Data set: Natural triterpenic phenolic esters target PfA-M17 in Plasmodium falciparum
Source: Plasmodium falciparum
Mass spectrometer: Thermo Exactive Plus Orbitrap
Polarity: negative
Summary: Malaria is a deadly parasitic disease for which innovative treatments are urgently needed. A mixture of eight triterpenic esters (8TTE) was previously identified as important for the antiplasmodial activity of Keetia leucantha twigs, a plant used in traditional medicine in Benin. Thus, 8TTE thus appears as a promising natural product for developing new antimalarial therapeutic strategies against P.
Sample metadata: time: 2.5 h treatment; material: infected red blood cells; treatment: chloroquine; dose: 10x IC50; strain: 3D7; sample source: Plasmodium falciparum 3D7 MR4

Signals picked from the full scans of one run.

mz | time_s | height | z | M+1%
431.332 | 1179 | 1.0e6 | - | -
662.581 | 1179 | 9.6e5 | 1 | 41
402.339 | 1179 | 8.8e5 | - | -
568.430 | 1179 | 8.5e5 | - | -
625.513 | 1179 | 7.8e5 | - | -
405.251 | 1179 | 7.4e5 | - | -
593.524 | 1179 | 7.3e5 | - | -
334.201 | 1179 | 7.1e5 | - | -
624.528 | 1179 | 6.3e5 | - | -
495.342 | 1179 | 6.2e5 | - | -
573.482 | 1179 | 6.2e5 | - | -
384.201 | 1179 | 5.3e5 | - | -
640.524 | 1179 | 5.2e5 | - | -
678.576 | 1179 | 5.2e5 | - | -
408.308 | 1179 | 5.2e5 | - | -
647.534 | 1179 | 4.3e5 | - | -
385.233 | 1179 | 4.0e5 | - | -
328.175 | 1179 | 3.5e5 | - | -
501.389 | 1180 | 2.3e6 | 1 | 31
530.415 | 1180 | 2.3e6 | 1 | 28
515.404 | 1180 | 1.6e6 | 1 | 31
290.175 | 1180 | 1.1e6 | - | -
600.457 | 1180 | 9.4e5 | - | -
566.451 | 1180 | 8.7e5 | - | -
570.482 | 1180 | 8.1e5 | - | -
649.550 | 1180 | 7.9e5 | - | -
585.518 | 1180 | 7.0e5 | - | -
529.383 | 1180 | 6.8e5 | - | -
576.508 | 1180 | 6.5e5 | - | -
489.389 | 1180 | 6.1e5 | - | -
528.399 | 1180 | 5.1e5 | - | -
485.430 | 1180 | 4.9e5 | - | -
544.383 | 1180 | 4.6e5 | - | -
318.205 | 1180 | 3.8e5 | - | -
612.456 | 1180 | 3.6e5 | - | -
652.560 | 1180 | 3.6e5 | - | -
313.184 | 1180 | 3.2e5 | - | -
326.295 | 1180 | 2.1e6 | 1 | 26
651.325 | 1180 | 5.0e5 | - | -
664.488 | 1180 | 4.9e5 | - | -
406.279 | 1180 | 4.6e5 | - | -
572.498 | 1180 | 3.8e5 | - | -
537.461 | 1180 | 3.7e5 | - | -
336.199 | 1181 | 2.5e6 | - | -
291.196 | 1181 | 1.9e6 | - | -
459.342 | 1181 | 1.2e6 | 1 | 25
540.399 | 1181 | 1.1e6 | - | -
477.352 | 1181 | 8.0e5 | - | -
329.207 | 1181 | 6.9e5 | - | -
642.540 | 1181 | 5.5e5 | - | -
598.477 | 1181 | 5.4e5 | - | -
540.435 | 1181 | 4.8e5 | - | -
404.262 | 1181 | 4.7e5 | - | -
610.549 | 1181 | 4.6e5 | - | -
638.545 | 1181 | 4.1e5 | - | -
606.519 | 1181 | 3.2e5 | - | -
531.399 | 1181 | 3.5e6 | 1 | 28
627.529 | 1181 | 3.0e6 | 1 | 40
544.431 | 1181 | 1.9e6 | 1 | 34
640.560 | 1181 | 1.7e6 | 1 | 38
357.311 | 1181 | 1.7e6 | 1 | 23
421.269 | 1181 | 1.5e6 | 1 | 24
335.203 | 1181 | 1.4e6 | - | -
250.152 | 1181 | 8.4e5 | - | -
584.462 | 1181 | 8.0e5 | - | -
481.362 | 1181 | 7.8e5 | - | -
577.492 | 1181 | 7.4e5 | - | -
480.342 | 1181 | 7.1e5 | - | -
389.300 | 1181 | 6.7e5 | - | -
403.271 | 1181 | 6.1e5 | - | -
527.368 | 1181 | 6.0e5 | - | -
546.410 | 1181 | 5.3e5 | - | -
527.404 | 1181 | 5.2e5 | - | -
554.414 | 1181 | 4.8e5 | - | -
682.498 | 1181 | 4.7e5 | - | -
480.379 | 1181 | 4.6e5 | - | -
692.555 | 1181 | 4.4e5 | - | -
499.409 | 1181 | 4.3e5 | - | -
650.543 | 1181 | 4.1e5 | - | -
676.487 | 1181 | 4.0e5 | - | -
443.347 | 1181 | 4.0e5 | - | -
419.253 | 1181 | 4.0e5 | - | -
710.565 | 1181 | 3.9e5 | - | -
545.378 | 1181 | 3.8e5 | - | -
373.269 | 1182 | 2.9e6 | 1 | 20
365.243 | 1182 | 2.5e6 | 1 | 22
339.227 | 1182 | 2.4e6 | 1 | 21
485.394 | 1182 | 1.3e6 | 1 | 25
349.225 | 1182 | 1.2e6 | - | -
510.389 | 1182 | 5.2e5 | - | -
694.571 | 1182 | 5.0e5 | - | -
581.524 | 1182 | 5.0e5 | - | -
542.415 | 1182 | 4.9e5 | - | -
695.530 | 1182 | 4.4e5 | - | -
428.319 | 1182 | 3.9e5 | - | -
336.193 | 1182 | 3.7e5 | - | -
356.315 | 1182 | 3.6e5 | - | -
351.222 | 1182 | 3.6e5 | - | -
753.571 | 1182 | 3.3e5 | - | -
265.191 | 1182 | 3.8e6 | 1 | 16
328.247 | 1182 | 2.1e6 | 1 | 19
285.217 | 1182 | 1.7e6 | 1 | 17
375.248 | 1182 | 1.2e6 | - | -
342.263 | 1182 | 1.1e6 | - | -
514.420 | 1182 | 6.3e5 | - | -
396.237 | 1182 | 6.1e5 | - | -
556.430 | 1182 | 4.1e5 | - | -
512.405 | 1183 | 3.0e6 | 1 | 27
608.535 | 1183 | 2.5e6 | 1 | 38
314.232 | 1183 | 2.3e6 | 1 | 20
283.263 | 1183 | 1.6e6 | - | -
417.332 | 1183 | 5.1e5 | - | -
346.258 | 1183 | 5.1e5 | - | -
663.504 | 1183 | 4.4e5 | - | -
348.264 | 1183 | 4.2e5 | - | -
333.217 | 1183 | 3.9e5 | - | -
413.272 | 1183 | 3.4e5 | - | -
393.238 | 1183 | 3.2e5 | - | -
439.352 | 1184 | 3.0e6 | 1 | 28
371.253 | 1184 | 2.6e6 | 1 | 20
373.233 | 1184 | 1.6e6 | 1 | 17
470.394 | 1184 | 1.5e6 | 1 | 25
389.316 | 1184 | 1.4e6 | 1 | 31
319.196 | 1184 | 4.4e5 | - | -
313.164 | 1184 | 3.7e5 | - | -
343.211 | 1184 | 3.2e5 | - | -
317.199 | 1184 | 1.2e6 | - | -
318.170 | 1184 | 7.0e5 | - | -
380.290 | 1184 | 4.1e5 | - | -
401.256 | 1184 | 3.5e5 | - | -
365.279 | 1185 | 1.4e6 | 1 | 22
324.253 | 1185 | 7.0e5 | - | -
508.373 | 1185 | 6.9e5 | - | -
596.462 | 1185 | 6.3e5 | - | -
654.504 | 1185 | 5.1e5 | - | -
345.274 | 1185 | 5.0e5 | - | -
595.431 | 1185 | 3.2e5 | - | -
262.180 | 1185 | 1.8e6 | 1 | 19
526.493 | 1185 | 3.7e5 | - | -
327.228 | 1186 | 1.2e6 | - | -
648.493 | 1186 | 9.8e5 | - | -
387.234 | 1186 | 5.8e5 | - | -
484.410 | 1186 | 5.4e5 | - | -
592.430 | 1186 | 5.2e5 | - | -
668.483 | 1186 | 3.7e5 | - | -
633.446 | 1186 | 3.6e5 | - | -
408.237 | 1186 | 3.6e5 | - | -
358.278 | 1186 | 3.5e5 | - | -
388.231 | 1186 | 1.3e6 | - | -
577.420 | 1186 | 1.1e6 | 1 | 25
583.430 | 1186 | 1.1e6 | 1 | 32
650.472 | 1186 | 1.0e6 | 1 | 39
284.213 | 1186 | 1.0e6 | - | -
279.243 | 1186 | 8.3e5 | - | -
636.493 | 1186 | 7.3e5 | 1 | 33
562.420 | 1186 | 6.3e5 | - | -
608.462 | 1186 | 5.4e5 | - | -
505.363 | 1186 | 5.2e5 | - | -
344.223 | 1186 | 4.9e5 | - | -
539.404 | 1186 | 4.3e5 | - | -
636.455 | 1186 | 4.1e5 | - | -
455.274 | 1186 | 3.8e5 | - | -
648.456 | 1186 | 3.5e5 | - | -
401.278 | 1186 | 3.2e5 | - | -
295.201 | 1187 | 1.6e6 | 1 | 18
535.409 | 1187 | 6.2e5 | - | -
638.509 | 1187 | 5.0e5 | - | -
622.477 | 1187 | 4.4e5 | - | -
532.410 | 1187 | 4.1e5 | - | -
620.460 | 1187 | 4.1e5 | - | -
618.482 | 1187 | 3.3e5 | - | -
632.461 | 1187 | 3.2e5 | - | -
345.238 | 1187 | 2.5e6 | 1 | 18
553.420 | 1187 | 1.2e6 | 1 | 38
652.488 | 1187 | 8.9e5 | 1 | 43
539.441 | 1187 | 7.8e5 | - | -
483.378 | 1187 | 5.0e5 | - | -
579.508 | 1187 | 4.0e5 | - | -
341.195 | 1188 | 3.1e6 | 1 | 21
332.185 | 1188 | 2.0e6 | 1 | 23
451.352 | 1188 | 9.9e5 | 1 | 30
567.435 | 1188 | 6.3e5 | - | -
489.368 | 1188 | 5.7e5 | - | -
591.435 | 1188 | 5.2e5 | - | -
306.183 | 1188 | 4.3e5 | - | -
306.290 | 1188 | 4.3e5 | - | -
614.451 | 1188 | 3.3e5 | - | -
422.289 | 1189 | 1.8e6 | 1 | 26
661.550 | 1189 | 1.1e6 | 1 | 47
364.248 | 1189 | 8.0e5 | - | -
619.467 | 1189 | 6.3e5 | - | -
431.310 | 1189 | 6.2e5 | - | -
702.503 | 1189 | 4.2e5 | - | -
497.357 | 1189 | 3.9e5 | - | -
292.203 | 1189 | 3.8e5 | - | -
427.388 | 1189 | 3.4e5 | - | -
369.310 | 1189 | 2.2e6 | 1 | 24
370.214 | 1189 | 2.0e6 | 1 | 27
453.368 | 1189 | 1.1e6 | 1 | 30
561.388 | 1189 | 9.4e5 | 1 | 33
337.212 | 1189 | 8.4e5 | - | -
346.201 | 1189 | 6.8e5 | - | -
368.290 | 1189 | 5.9e5 | - | -
424.353 | 1189 | 5.9e5 | - | -
426.321 | 1189 | 5.8e5 | - | -
381.246 | 1189 | 3.3e5 | - | -
306.206 | 1190 | 2.8e6 | 1 | 20
308.222 | 1190 | 2.3e6 | 1 | 19
325.201 | 1190 | 1.3e6 | - | -
405.251 | 1190 | 8.3e5 | - | -
439.279 | 1190 | 6.9e5 | - | -
307.202 | 1190 | 6.5e5 | - | -
605.451 | 1190 | 5.0e5 | - | -
393.347 | 1190 | 3.5e5 | - | -
634.477 | 1190 | 7.4e5 | - | -
312.226 | 1190 | 4.6e5 | - | -
361.236 | 1190 | 3.4e5 | - | -
283.190 | 1191 | 2.0e6 | 1 | 16
318.227 | 1191 | 3.7e5 | - | -
627.529 | 1191 | 3.2e5 | - | -
277.143 | 1191 | 3.3e6 | 1 | 18
371.290 | 1191 | 2.5e6 | 1 | 22
295.238 | 1191 | 2.4e6 | 1 | 17
379.259 | 1191 | 1.4e6 | 1 | 22
388.269 | 1191 | 1.4e6 | 1 | 20
321.217 | 1191 | 9.1e5 | - | -
250.144 | 1191 | 7.2e5 | - | -
372.229 | 1191 | 4.8e5 | - | -
340.259 | 1191 | 4.6e5 | - | -
392.316 | 1191 | 4.6e5 | - | -
424.305 | 1191 | 4.4e5 | - | -
477.368 | 1191 | 3.4e5 | - | -
320.222 | 1192 | 3.6e6 | 1 | 21
427.316 | 1192 | 2.7e6 | 1 | 25
337.256 | 1192 | 3.3e5 | - | -
578.415 | 1192 | 8.4e5 | 1 | 35
403.271 | 1192 | 4.9e5 | - | -
387.241 | 1193 | 2.9e6 | 1 | 24
397.342 | 1193 | 4.4e5 | - | -
281.175 | 1193 | 4.3e5 | - | -
386.309 | 1193 | 4.3e5 | - | -
325.285 | 1193 | 3.8e5 | - | -
394.305 | 1194 | 5.4e5 | - | -
252.159 | 1194 | 2.4e6 | 1 | 14
302.232 | 1194 | 2.1e6 | 1 | 17
378.227 | 1194 | 2.0e6 | 1 | 22
318.206 | 1194 | 1.6e6 | 1 | 19
383.326 | 1194 | 1.5e6 | 1 | 25
356.279 | 1194 | 1.1e6 | - | -
263.164 | 1194 | 6.5e5 | - | -
415.352 | 1194 | 6.5e5 | - | -
293.175 | 1194 | 6.3e5 | - | -
298.220 | 1194 | 5.6e5 | - | -
294.242 | 1194 | 4.0e5 | - | -
391.272 | 1194 | 4.0e5 | - | -
251.164 | 1194 | 3.8e5 | - | -
392.243 | 1195 | 2.7e6 | 1 | 25
332.222 | 1195 | 2.0e6 | 1 | 21
348.216 | 1195 | 1.3e6 | 1 | 23
343.238 | 1195 | 1.3e6 | - | -
410.272 | 1195 | 4.1e5 | - | -
333.217 | 1195 | 3.6e5 | - | -
484.373 | 1196 | 1.4e6 | 1 | 30
400.316 | 1196 | 5.8e5 | - | -
373.261 | 1196 | 4.6e5 | - | -
359.209 | 1196 | 4.3e5 | - | -
390.247 | 1196 | 3.8e5 | - | -
340.295 | 1196 | 3.5e5 | - | -
359.261 | 1196 | 3.4e5 | - | -
359.290 | 1196 | 2.3e6 | 1 | 22
414.303 | 1196 | 1.8e6 | - | -
384.257 | 1196 | 1.2e6 | - | -
319.214 | 1196 | 1.1e6 | - | -
638.509 | 1196 | 4.2e5 | - | -
372.249 | 1196 | 3.8e5 | - | -
321.211 | 1196 | 3.8e5 | - | -
510.389 | 1196 | 3.6e5 | - | -
608.462 | 1196 | 3.5e5 | - | -
346.239 | 1196 | 3.4e5 | - | -
408.274 | 1197 | 2.3e6 | 1 | 26
370.222 | 1197 | 1.2e6 | 1 | 22
299.269 | 1197 | 7.6e5 | - | -
441.295 | 1198 | 1.9e6 | 1 | 23
301.212 | 1198 | 4.6e5 | - | -
336.193 | 1198 | 3.7e5 | - | -
282.225 | 1198 | 3.2e5 | - | -
399.248 | 1198 | 1.6e6 | 1 | 22
548.441 | 1198 | 9.2e5 | 1 | 42
402.263 | 1198 | 5.0e5 | - | -
338.305 | 1198 | 4.0e5 | - | -
364.259 | 1198 | 3.9e5 | - | -
366.274 | 1199 | 5.0e5 | - | -
360.274 | 1199 | 3.7e5 | - | -
301.185 | 1199 | 3.6e5 | - | -
536.441 | 1199 | 3.6e5 | - | -
527.431 | 1199 | 2.0e6 | 1 | 40
289.212 | 1199 | 7.5e5 | - | -
650.508 | 1199 | 4.6e5 | - | -
673.524 | 1199 | 4.3e5 | - | -
317.222 | 1199 | 3.4e5 | - | -
490.363 | 1200 | 1.3e6 | 1 | 25
299.188 | 1200 | 1.2e6 | - | -
333.193 | 1200 | 8.0e5 | - | -
524.368 | 1200 | 6.8e5 | - | -
546.425 | 1200 | 6.5e5 | - | -
523.409 | 1200 | 5.2e5 | - | -
414.248 | 1200 | 4.9e5 | - | -
689.555 | 1200 | 4.6e5 | - | -
343.223 | 1200 | 3.7e5 | - | -
631.477 | 1200 | 3.5e5 | - | -
684.513 | 1200 | 3.4e5 | - | -
426.296 | 1200 | 4.6e5 | - | -
543.426 | 1200 | 3.9e5 | - | -
577.430 | 1200 | 3.6e5 | - | -
599.452 | 1200 | 3.6e5 | - | -
425.337 | 1201 | 2.8e6 | 1 | 25
635.545 | 1201 | 9.7e5 | 1 | 37
387.248 | 1201 | 6.5e5 | - | -
669.551 | 1201 | 5.7e5 | - | -
262.180 | 1201 | 3.5e6 | 1 | 17
441.368 | 1201 | 7.3e5 | - | -
403.235 | 1201 | 7.2e5 | - | -
480.415 | 1201 | 3.8e5 | - | -
379.267 | 1201 | 3.7e5 | - | -
432.285 | 1201 | 3.4e5 | - | -
445.305 | 1201 | 3.4e5 | - | -
301.204 | 1202 | 1.2e6 | - | -
407.253 | 1202 | 1.0e6 | - | -
424.269 | 1202 | 6.2e5 | - | -
437.264 | 1202 | 5.7e5 | - | -
433.269 | 1202 | 5.6e5 | - | -
492.379 | 1202 | 5.4e5 | - | -
326.247 | 1202 | 5.3e5 | - | -
562.420 | 1202 | 5.1e5 | - | -
579.446 | 1202 | 4.6e5 | - | -
545.442 | 1202 | 4.6e5 | - | -
340.267 | 1202 | 4.0e5 | - | -
353.316 | 1202 | 3.9e5 | - | -
594.410 | 1202 | 3.8e5 | - | -
637.561 | 1202 | 3.7e5 | - | -
477.350 | 1202 | 3.7e5 | - | -
456.314 | 1202 | 3.7e5 | - | -
253.163 | 1202 | 3.4e5 | - | -
592.540 | 1202 | 3.4e5 | - | -
739.592 | 1202 | 3.2e5 | - | -
449.300 | 1203 | 1.8e6 | 1 | 25
671.567 | 1203 | 8.3e5 | 1 | 38
313.164 | 1203 | 6.7e5 | - | -
495.342 | 1203 | 6.6e5 | - | -
496.410 | 1203 | 6.0e5 | - | -
303.201 | 1203 | 4.1e5 | - | -
640.524 | 1203 | 4.1e5 | - | -
548.404 | 1203 | 3.5e5 | - | -
420.293 | 1203 | 3.4e5 | - | -
384.293 | 1203 | 3.1e5 | - | -
335.269 | 1203 | 3.1e6 | 1 | 22
336.253 | 1203 | 2.2e6 | 1 | 22
315.227 | 1203 | 1.7e6 | - | -
345.238 | 1203 | 1.1e6 | - | -
526.384 | 1203 | 1.0e6 | 1 | 26
304.167 | 1203 | 7.1e5 | - | -
272.149 | 1203 | 3.5e5 | - | -
335.209 | 1204 | 3.5e6 | 1 | 16
361.248 | 1204 | 1.2e6 | 1 | 22
564.436 | 1204 | 4.4e5 | - | -
495.306 | 1204 | 3.9e5 | - | -
357.246 | 1204 | 3.7e5 | - | -
297.225 | 1204 | 3.6e5 | - | -
422.337 | 1204 | 3.1e5 | - | -
389.264 | 1204 | 9.0e5 | - | -
344.198 | 1204 | 6.1e5 | - | -
402.248 | 1204 | 4.9e5 | - | -
298.257 | 1204 | 4.0e5 | - | -
278.211 | 1204 | 3.7e5 | - | -
445.290 | 1204 | 3.2e5 | - | -
493.326 | 1205 | 6.9e5 | - | -
333.230 | 1205 | 5.4e5 | - | -
445.351 | 1205 | 4.7e5 | - | -
529.399 | 1205 | 4.4e5 | - | -
535.373 | 1205 | 3.7e5 | - | -
459.342 | 1205 | 3.6e5 | - | -
584.462 | 1205 | 3.3e5 | - | -
471.305 | 1205 | 3.3e5 | - | -
358.258 | 1205 | 3.6e6 | 1 | 20
296.222 | 1205 | 2.1e6 | - | -
465.368 | 1205 | 2.0e6 | 1 | 31
372.285 | 1205 | 1.8e6 | 1 | 22
326.196 | 1205 | 1.0e6 | - | -
351.300 | 1205 | 5.5e5 | - | -
312.264 | 1205 | 4.3e5 | - | -
333.181 | 1205 | 3.7e5 | - | -
319.238 | 1205 | 3.6e5 | - | -
525.388 | 1205 | 3.3e5 | - | -
401.278 | 1205 | 3.2e5 | - | -
491.347 | 1205 | 3.2e5 | - | -
338.252 | 1205 | 3.2e5 | - | -
457.399 | 1206 | 1.1e6 | 1 | 31
298.237 | 1206 | 8.6e5 | - | -
417.274 | 1206 | 5.8e5 | - | -
321.253 | 1206 | 5.7e5 | - | -
